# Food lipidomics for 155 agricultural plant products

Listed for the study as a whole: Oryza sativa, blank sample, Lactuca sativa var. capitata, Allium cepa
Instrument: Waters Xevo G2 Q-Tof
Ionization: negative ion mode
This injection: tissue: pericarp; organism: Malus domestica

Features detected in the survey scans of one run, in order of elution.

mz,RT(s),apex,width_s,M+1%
836.489,209,2.1e2,2,-
669.494,209,2.0e2,3,-
800.551,209,1.2e2,2,-
806.502,209,2.3e2,2,-
148.049,209,1.4e2,4,-
195.812,209,5.4e2,4,-
579.430,209,4.6e2,3,-
299.207,209,3.1e2,2,-
768.494,209,1.8e2,3,-
147.029,210,3.9e2,3,-
475.349,210,2.6e2,5,-
787.513,210,2.4e2,6,-
201.798,210,1.0e2,3,-
691.474,211,4.5e2,5,-
109.047,211,2.5e2,2,-
581.449,211,2.4e2,3,-
136.050,211,2.0e2,3,-
1024.593,211,1.5e2,5,-
996.596,212,4.6e2,3,-
553.406,212,1.8e2,5,-
1049.571,212,4.0e2,5,-
1023.599,212,3.0e2,4,-
692.470,212,2.0e2,5,-
433.376,213,5.5e2,4,-
931.427,213,3.3e2,4,-
322.718,213,2.0e2,7,-
1051.577,213,1.8e2,6,-
740.547,213,1.6e2,3,-
930.490,214,1.6e2,3,-
776.537,214,1.9e2,4,-
284.267,215,5.9e2,2,-
142.885,215,2.2e2,4,-
819.510,215,5.8e2,7,39
696.519,215,5.2e2,2,-
775.524,215,3.0e2,2,-
521.391,215,2.2e2,2,-
917.480,215,1.2e2,2,-
197.808,215,4.9e2,1,-
899.500,215,3.3e2,5,-
803.552,215,2.1e2,2,-
355.320,215,1.9e2,3,-
955.497,216,2.5e2,2,-
221.905,216,1.9e2,4,-
134.892,216,1.6e2,4,-
133.040,216,1.3e2,3,-
739.534,216,2.8e2,3,-
148.051,216,2.0e2,2,-
219.848,216,2.9e2,4,-
693.441,216,2.7e2,2,-
711.514,216,2.6e2,6,-
115.004,216,5.0e2,10,-
859.523,216,3.9e2,2,-
144.879,216,1.8e2,3,-
696.505,217,2.8e2,3,-
299.205,217,2.6e2,5,-
956.474,217,2.5e2,2,-
841.456,217,4.7e2,1,-
669.454,217,4.1e2,3,-
686.493,217,2.2e2,2,-
821.585,218,3.8e2,2,-
805.517,218,3.7e2,4,-
159.978,218,2.9e2,2,-
782.513,218,2.8e2,2,-
142.882,218,1.4e2,2,-
101.932,218,1.7e2,3,-
197.812,219,4.0e2,3,-
899.524,219,2.2e2,2,-
134.896,219,1.8e2,2,-
111.009,219,1.6e2,2,-
148.055,219,1.4e2,2,-
136.053,219,3.7e2,2,-
842.453,219,2.4e2,2,-
109.048,219,1.9e2,2,-
283.271,219,1.5e2,2,-
824.544,219,1.0e2,2,-
318.722,219,3.4e2,2,-
299.194,219,2.5e2,2,-
823.529,220,5.6e2,4,-
831.515,220,4.4e2,2,-
691.445,220,2.2e2,2,-
195.812,220,3.8e2,2,-
821.589,220,2.7e2,4,-
683.480,220,4.1e2,3,-
864.574,220,3.5e2,3,-
695.475,220,3.2e2,3,-
322.719,220,2.6e2,7,-
772.530,220,1.4e2,2,-
830.523,220,3.7e2,2,-
678.512,220,2.1e2,2,-
425.400,221,4.8e2,4,-
710.496,221,3.6e2,1,-
574.463,221,2.5e2,4,-
279.231,221,2.1e2,2,-
685.466,221,1.8e2,3,-
101.932,221,1.7e2,9,-
573.448,221,5.1e2,4,-
837.545,221,4.2e2,4,-
669.451,221,1.5e2,7,-
134.035,221,1.2e2,5,-
932.508,222,3.0e2,8,-
974.442,222,1.6e2,4,-
677.499,224,3.6e2,7,-
322.712,224,3.1e2,8,-
478.398,226,2.3e2,7,-
299.204,227,3.0e2,9,-
787.553,227,2.0e2,6,-
485.283,227,1.6e2,9,-
144.883,229,5.0e2,8,-
861.537,230,2.9e2,5,-
1516.042,230,2.7e2,4,-
915.616,231,1.9e2,5,-
107.023,232,3.3e2,5,-
758.493,232,2.3e2,2,-
136.050,233,2.6e2,2,-
1048.622,233,1.8e2,3,-
698.498,233,1.4e2,5,-
912.565,233,4.6e2,4,-
724.486,233,3.2e2,3,-
134.038,233,1.9e2,4,-
116.927,233,1.3e2,2,-
791.530,233,5.1e2,3,-
962.592,233,4.3e2,3,-
710.490,233,3.7e2,3,-
827.573,233,2.5e2,2,-
973.613,233,1.8e2,2,-
734.511,233,1.4e2,5,-
549.452,234,3.6e2,2,-
669.495,234,3.5e2,2,-
1031.557,234,1.1e2,3,-
999.618,234,3.4e2,3,-
669.447,234,1.6e2,1,-
1073.621,234,2.9e2,3,-
142.882,234,2.0e2,2,-
693.445,234,1.5e2,5,-
856.541,234,3.3e2,2,-
144.879,234,3.1e2,2,-
1004.583,234,1.5e2,2,-
1053.626,235,2.6e2,2,-
569.491,235,1.9e2,2,-
876.503,235,1.8e2,3,-
1099.586,235,4.4e2,4,-
142.887,235,1.7e2,1,-
180.844,235,5.7e2,2,-
1100.600,235,5.0e2,1,-
777.556,235,3.9e2,2,-
568.501,235,3.6e2,3,-
837.551,235,2.9e2,2,-
728.484,235,2.7e2,2,-
1037.581,235,2.7e2,2,-
604.473,235,2.5e2,2,-
227.940,236,1.6e2,2,-
197.810,236,3.6e2,4,-
462.413,236,3.2e2,3,-
195.810,236,2.9e2,4,-
681.542,236,2.1e2,3,-
841.533,236,1.8e2,2,-
199.806,236,1.7e2,2,-
802.545,236,1.2e2,3,-
774.536,236,5.4e2,4,-
714.562,236,4.0e2,2,-
631.489,236,3.6e2,2,-
791.537,236,3.6e2,3,-
320.718,236,2.3e2,6,-
841.548,236,2.0e2,4,-
159.978,237,2.3e2,3,-
802.565,237,4.2e2,2,-
425.400,237,1.7e2,2,-
812.532,237,4.4e2,3,-
121.040,237,2.5e2,2,-
134.034,237,2.2e2,5,-
703.524,237,2.0e2,4,-
144.926,237,1.8e2,3,-
123.056,237,1.8e2,5,-
784.510,238,3.4e2,4,-
814.526,238,2.8e2,4,-
124.056,238,2.4e2,1,-
465.436,238,1.9e2,4,-
737.514,238,1.3e2,3,-
759.514,238,4.7e2,3,-
685.480,238,4.6e2,8,-
771.500,238,2.5e2,4,-
101.933,238,1.7e2,3,-
888.576,238,1.7e2,3,-
818.529,239,4.9e2,3,-
873.524,239,1.9e2,3,-
789.541,239,2.4e2,5,-
825.539,240,4.0e2,9,-
1515.061,240,1.3e2,3,-
1496.053,240,1.2e2,4,-
191.023,241,2.3e2,8,-
453.424,242,4.8e2,5,-
865.586,242,3.8e2,5,-
279.236,242,2.1e2,7,-
703.514,243,3.1e2,5,-
533.427,243,2.3e2,5,-
788.568,243,2.1e2,6,-
916.606,243,2.0e2,4,-
439.421,244,5.8e2,6,-
838.438,244,3.1e2,7,-
383.348,244,1.5e2,4,-
978.594,245,4.2e2,6,-
915.593,246,4.1e2,7,-
951.589,246,2.3e2,6,-
459.385,247,5.0e2,5,-
878.522,247,4.8e2,4,-
671.483,247,3.2e2,4,-
142.887,247,2.3e2,8,-
880.384,247,1.1e2,5,-
669.450,248,3.6e2,4,-
681.528,248,2.2e2,9,-
691.440,248,2.0e2,9,-
836.468,248,1.3e2,7,-
693.444,248,2.0e2,6,-
322.718,248,1.5e2,8,-
116.932,248,1.2e2,7,-
136.051,249,2.9e2,2,-
798.532,249,2.6e2,4,-
101.934,249,2.1e2,4,-
835.547,249,2.3e2,7,-
698.545,249,1.8e2,3,-
697.523,250,5.3e2,5,-
815.571,250,1.6e2,6,-
726.501,250,1.5e2,7,-
743.497,250,3.8e2,4,-
1561.137,250,3.3e2,7,-
116.025,250,2.2e2,7,-
696.486,250,1.1e2,7,-
840.573,251,5.2e2,11,-
1496.067,251,2.9e2,4,52
778.565,251,2.0e2,5,-
815.433,251,1.3e2,7,-
977.583,252,4.0e2,8,-
841.588,252,1.9e2,6,-
781.621,252,1.9e2,6,-
979.601,253,5.8e2,3,-
555.451,253,4.0e2,8,-
337.316,255,2.1e2,10,-
976.630,255,1.5e2,6,-
832.575,255,1.4e2,7,-
738.501,257,2.4e2,9,-
806.555,257,2.0e2,7,-
1448.073,257,1.7e2,6,-
137.010,257,1.3e2,8,-
411.387,258,3.5e2,3,-
148.052,258,3.1e2,9,-
320.720,258,3.1e2,8,-
855.532,258,2.3e2,4,-
1498.067,258,2.2e2,12,-
794.530,259,4.7e2,6,-
916.537,259,4.5e2,5,-
839.553,259,2.7e2,6,-
142.884,259,2.5e2,10,-
854.514,260,4.0e2,4,-
483.445,260,3.3e2,3,-
111.008,260,1.3e2,7,-
717.504,260,3.9e2,3,-
681.519,261,2.4e2,3,-
775.539,261,1.9e2,4,-
987.697,261,1.0e2,4,-
147.029,261,5.6e2,3,-
916.577,261,4.4e2,3,-
159.979,262,2.2e2,3,-
682.537,262,1.8e2,2,-
766.529,262,5.3e2,6,-
144.060,262,1.5e2,2,-
415.357,262,3.1e2,2,-
781.640,262,3.1e2,2,-
299.203,262,4.0e2,3,-
890.578,262,3.4e2,8,-
793.521,262,2.6e2,2,-
886.580,263,2.6e2,2,-
831.571,263,2.4e2,2,-
197.810,263,1.2e2,2,-
795.542,263,3.6e2,2,-
481.431,263,3.2e2,2,-
559.473,263,1.5e2,2,-
466.437,263,5.3e2,3,-
800.551,263,4.9e2,2,-
786.604,263,3.6e2,3,-
854.596,263,5.3e2,2,-
134.895,263,3.8e2,1,-
889.583,263,3.8e2,3,-
739.515,263,1.5e2,3,-
872.577,263,1.1e2,2,-
795.561,264,5.8e2,2,-
822.592,264,2.8e2,2,-
693.458,264,2.4e2,2,-
696.458,264,1.7e2,2,-
752.586,264,1.7e2,2,-
136.052,264,1.4e2,2,-
144.883,264,3.0e2,5,-
823.585,264,2.6e2,2,-
856.602,264,2.3e2,3,-
322.721,264,2.3e2,3,-
745.528,264,2.4e2,2,-
778.554,264,2.9e2,5,-
889.572,264,2.8e2,2,-
299.206,264,2.7e2,2,-
781.612,264,1.0e2,3,-
812.543,265,5.6e2,2,-
439.417,265,4.9e2,1,-
695.459,265,4.8e2,3,-
467.441,265,3.6e2,3,-
828.447,265,2.4e2,3,-
826.470,265,2.4e2,2,-
794.521,265,4.2e2,2,-
691.448,265,3.0e2,2,-
868.544,265,2.9e2,4,-
671.465,265,2.3e2,2,-
796.513,265,2.2e2,2,-
880.514,265,2.2e2,2,-
696.474,265,2.8e2,2,-
187.942,265,1.5e2,2,-
147.033,266,6.1e2,2,-
708.551,266,5.4e2,3,-
867.527,266,4.4e2,2,-
735.594,266,4.0e2,2,29
869.577,266,2.0e2,3,-
1057.648,266,1.9e2,3,-
101.938,266,1.9e2,3,-
144.925,266,1.4e2,4,-
1006.624,266,5.5e2,4,-
715.520,266,2.4e2,6,-
854.594,266,6.1e2,2,-
709.563,266,4.5e2,2,-
730.530,266,4.2e2,3,-
719.508,266,4.0e2,1,-
792.530,266,3.9e2,5,-
746.523,266,3.9e2,3,-
916.533,266,3.4e2,2,-
847.552,266,2.0e2,2,-
148.051,266,1.1e2,4,-
718.514,266,4.7e2,4,-
981.607,266,4.0e2,2,-
439.414,266,2.6e2,2,-
890.592,266,2.4e2,3,-
531.447,266,2.1e2,2,-
916.599,266,1.6e2,3,-
743.531,267,4.8e2,3,-
827.562,267,4.5e2,4,-
819.570,267,4.2e2,6,-
821.548,267,3.6e2,1,-
299.204,267,2.5e2,2,-
579.497,267,1.5e2,2,-
1003.666,267,1.2e2,2,-
979.608,267,5.2e2,5,-
696.461,267,1.9e2,2,-
102.934,267,1.6e2,3,-
1077.653,267,1.5e2,2,-
683.532,267,1.3e2,2,-
841.507,267,5.3e2,3,-
766.555,267,2.7e2,2,-
806.562,267,4.6e2,1,-
818.603,267,2.6e2,2,-
322.717,267,1.8e2,5,-
459.390,267,1.8e2,2,-
199.805,267,1.5e2,3,-
765.574,267,1.4e2,3,-
683.540,267,1.1e2,2,-
123.058,268,2.4e2,2,-
669.438,268,1.6e2,2,-
116.931,268,1.4e2,2,-
629.879,268,1.1e2,3,-
834.554,268,3.5e2,2,-
814.572,268,2.6e2,2,-
354.344,268,1.8e2,2,-
970.515,268,1.4e2,3,-
812.544,268,5.1e2,4,-
147.028,268,3.9e2,3,-
720.511,268,3.8e2,2,-
503.416,268,1.7e2,3,-
137.037,268,1.7e2,2,-
818.560,268,4.5e2,2,-
1041.527,268,3.5e2,1,-
842.527,268,2.7e2,3,-
1066.502,268,2.3e2,1,-
808.542,268,2.2e2,5,-
320.724,268,1.8e2,2,-
353.345,269,3.9e2,1,-
671.454,269,3.6e2,2,-
714.523,269,2.2e2,2,-
468.450,269,1.2e2,3,-
854.583,269,4.4e2,2,-
968.515,269,2.5e2,1,-
1039.522,269,2.2e2,8,-
561.453,269,2.2e2,4,-
159.976,269,1.6e2,3,-
1041.593,269,1.4e2,3,-
843.573,269,5.9e2,5,-
670.453,269,2.0e2,3,-
844.566,269,2.0e2,6,-
195.812,269,4.0e2,2,-
693.448,269,3.5e2,2,-
781.600,269,2.0e2,6,-
738.507,269,1.3e2,2,-
197.810,270,2.5e2,4,-
573.448,270,2.3e2,2,-
697.483,270,1.6e2,7,-
842.602,270,5.2e2,7,-
912.540,270,2.5e2,7,-
